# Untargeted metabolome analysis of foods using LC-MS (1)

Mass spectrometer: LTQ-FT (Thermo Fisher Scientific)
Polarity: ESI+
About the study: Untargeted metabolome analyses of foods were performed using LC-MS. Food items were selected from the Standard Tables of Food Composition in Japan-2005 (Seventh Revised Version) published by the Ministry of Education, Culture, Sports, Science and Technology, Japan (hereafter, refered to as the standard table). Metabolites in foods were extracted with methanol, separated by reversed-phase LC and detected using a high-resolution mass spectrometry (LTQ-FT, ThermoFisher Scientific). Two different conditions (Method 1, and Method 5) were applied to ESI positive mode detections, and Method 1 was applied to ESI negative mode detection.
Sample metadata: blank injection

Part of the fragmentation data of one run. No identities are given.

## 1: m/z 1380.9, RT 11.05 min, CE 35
# M/Z	relative abundance %
414.2	100

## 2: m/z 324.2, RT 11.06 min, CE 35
# M/Z	relative abundance %
268.2	26
269.2	100

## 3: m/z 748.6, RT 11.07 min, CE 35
# M/Z	relative abundance %
214.6	100

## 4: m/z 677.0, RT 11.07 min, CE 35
# M/Z	relative abundance %
616.0	100

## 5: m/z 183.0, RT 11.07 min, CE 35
# M/Z	relative abundance %
141.9	100
159.9	4

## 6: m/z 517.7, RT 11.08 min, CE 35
# M/Z	relative abundance %
138.1	100

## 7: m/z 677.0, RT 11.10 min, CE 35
# M/Z	relative abundance %
610.0	100
659.8	18

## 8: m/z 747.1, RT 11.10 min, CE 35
# M/Z	relative abundance %
365.2	100

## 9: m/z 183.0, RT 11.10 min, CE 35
# M/Z	relative abundance %
141.9	100

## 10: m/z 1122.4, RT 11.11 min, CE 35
# M/Z	relative abundance %
650.2	8
666.1	15
766.0	9
778.1	29
790.3	7
878.3	9
889.9	62
891.5	30
990.2	79
991.0	39
1122.1	100

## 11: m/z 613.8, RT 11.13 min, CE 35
# M/Z	relative abundance %
367.9	100

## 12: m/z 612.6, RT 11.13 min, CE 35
# M/Z	relative abundance %
357.0	43
571.4	100
595.2	47
